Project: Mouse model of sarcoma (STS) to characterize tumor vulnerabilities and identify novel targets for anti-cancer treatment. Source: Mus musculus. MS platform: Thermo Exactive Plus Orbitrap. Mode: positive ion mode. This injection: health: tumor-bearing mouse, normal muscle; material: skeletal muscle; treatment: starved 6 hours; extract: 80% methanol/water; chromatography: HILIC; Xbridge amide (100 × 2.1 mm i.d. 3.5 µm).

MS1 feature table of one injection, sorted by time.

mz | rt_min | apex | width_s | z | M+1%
462.312 | 4.74 | 3.3e4 | 6 | - | -
268.239 | 4.78 | 1.2e5 | 7 | 1 | 16
233.201 | 4.78 | 7.8e4 | 7 | - | -
212.212 | 4.78 | 6.3e4 | 7 | - | -
158.190 | 4.78 | 3.2e4 | 7 | - | -
84.396 | 4.78 | 3.1e4 | 9 | - | -
362.759 | 4.81 | 1.5e5 | 9 | 2 | 55
242.175 | 4.81 | 9.4e4 | 7 | 3 | 46
181.053 | 4.81 | 2.6e4 | 29 | - | -
301.140 | 4.83 | 5.9e4 | 27 | - | -
377.146 | 4.83 | 5.5e4 | 17 | 1 | 21
230.248 | 4.83 | 3.8e4 | 6 | - | -
92.620 | 4.83 | 2.4e4 | 10 | - | -
114.066 | 4.85 | 4.4e5 | 7 | - | -
183.186 | 4.85 | 2.8e5 | 7 | 1 | 12
246.110 | 4.85 | 1.4e5 | 6 | - | -
272.186 | 4.85 | 1.3e5 | 6 | - | -
89.954 | 4.85 | 6.5e4 | 16 | - | -
339.141 | 4.85 | 3.0e4 | 9 | - | -
163.133 | 4.85 | 2.2e4 | 18 | - | -
199.194 | 4.85 | 2.0e4 | 6 | - | -
88.076 | 4.88 | 4.3e5 | 14 | - | -
74.097 | 4.88 | 1.6e5 | 7 | 1 | 7
84.283 | 4.88 | 4.2e4 | 9 | - | -
288.290 | 4.88 | 3.3e4 | 9 | - | -
258.149 | 4.88 | 2.2e4 | 16 | - | -
114.091 | 4.90 | 2.5e5 | 11 | - | -
217.107 | 4.90 | 2.2e4 | 44 | - | -
195.186 | 4.90 | 2.1e4 | 10 | - | -
86.096 | 4.93 | 4.6e5 | 9 | - | -
87.063 | 4.93 | 4.4e5 | 41 | - | -
123.055 | 4.93 | 1.9e5 | 14 | - | -
782.627 | 4.93 | 1.3e5 | 45 | 1 | 48
81.394 | 4.93 | 9.1e4 | 18 | - | -
81.506 | 4.93 | 3.6e4 | 10 | - | -
342.337 | 4.93 | 2.0e4 | 20 | - | -
240.207 | 4.95 | 2.5e5 | 7 | 1 | 13
258.170 | 4.95 | 1.3e5 | 21 | - | -
342.264 | 4.95 | 1.0e5 | 10 | 1 | 26
144.175 | 4.95 | 2.1e4 | 7 | - | -
84.285 | 4.97 | 4.4e5 | 10 | - | -
89.842 | 4.97 | 2.3e5 | 16 | - | -
84.396 | 4.97 | 1.6e5 | 10 | - | -
181.170 | 4.97 | 1.6e5 | 7 | - | -
159.095 | 4.97 | 1.2e5 | 6 | - | -
89.954 | 4.97 | 1.1e5 | 35 | - | -
455.189 | 4.97 | 9.7e4 | 20 | 1 | 23
184.181 | 4.97 | 9.0e4 | 7 | - | -
87.174 | 4.97 | 8.3e4 | 27 | - | -
282.218 | 4.97 | 8.2e4 | 7 | - | -
228.098 | 4.97 | 7.0e4 | 26 | - | -
195.641 | 4.97 | 4.8e4 | 44 | - | -
87.841 | 4.97 | 3.7e4 | 14 | - | -
84.508 | 4.97 | 3.2e4 | 11 | - | -
328.321 | 4.97 | 2.6e4 | 13 | - | -
90.065 | 4.97 | 2.5e4 | 10 | - | -
195.892 | 4.97 | 2.4e4 | 34 | - | -
341.157 | 4.97 | 1.9e4 | 17 | - | -
86.950 | 5.00 | 2.6e5 | 20 | 1 | 7
74.097 | 5.00 | 1.7e5 | 23 | - | -
84.284 | 5.00 | 1.5e5 | 23 | - | -
223.181 | 5.00 | 1.0e5 | 9 | - | -
246.098 | 5.00 | 4.9e4 | 9 | - | -
182.191 | 5.00 | 2.4e4 | 10 | - | -
226.192 | 5.02 | 6.3e4 | 6 | - | -
114.066 | 5.04 | 4.3e5 | 14 | - | -
225.139 | 5.04 | 9.7e4 | 7 | - | -
104.992 | 5.04 | 8.3e4 | 34 | - | -
96.922 | 5.04 | 2.7e4 | 17 | - | -
332.243 | 5.04 | 2.6e4 | 16 | - | -
218.943 | 5.04 | 2.5e4 | 13 | - | -
88.076 | 5.07 | 4.2e5 | 11 | - | -
218.078 | 5.07 | 8.1e4 | 7 | - | -
179.155 | 5.07 | 2.6e4 | 7 | - | -
158.165 | 5.07 | 2.3e4 | 7 | - | -
179.064 | 5.07 | 2.1e4 | 14 | - | -
227.175 | 5.14 | 8.0e4 | 11 | - | -
195.149 | 5.14 | 6.0e4 | 10 | - | -
748.527 | 5.16 | 3.8e5 | 43 | 1 | 53
114.091 | 5.16 | 2.8e5 | 13 | - | -
89.842 | 5.16 | 2.5e5 | 28 | - | -
804.552 | 5.16 | 2.1e5 | 45 | 1 | 53
197.165 | 5.16 | 2.1e5 | 8 | 1 | 13
123.055 | 5.16 | 1.7e5 | 10 | - | -
468.441 | 5.16 | 1.6e5 | 41 | 1 | 30
125.000 | 5.16 | 1.2e5 | 113 | - | -
820.528 | 5.16 | 8.6e4 | 14 | 1 | 43
816.591 | 5.16 | 5.7e4 | 40 | 1 | 55
118.123 | 5.16 | 5.4e4 | 6 | - | -
741.525 | 5.16 | 4.9e4 | 28 | - | -
808.662 | 5.16 | 4.7e4 | 40 | 1 | 38
169.134 | 5.16 | 4.2e4 | 20 | - | -
399.347 | 5.16 | 3.6e4 | 153 | - | -
754.537 | 5.16 | 3.3e4 | 41 | 1 | 46
87.841 | 5.16 | 3.2e4 | 23 | - | -
473.251 | 5.16 | 3.0e4 | 13 | 1 | 19
202.969 | 5.16 | 2.8e4 | 17 | - | -
452.322 | 5.16 | 2.6e4 | 16 | - | -
90.065 | 5.16 | 2.6e4 | 20 | - | -
766.537 | 5.19 | 1.1e5 | 47 | - | -
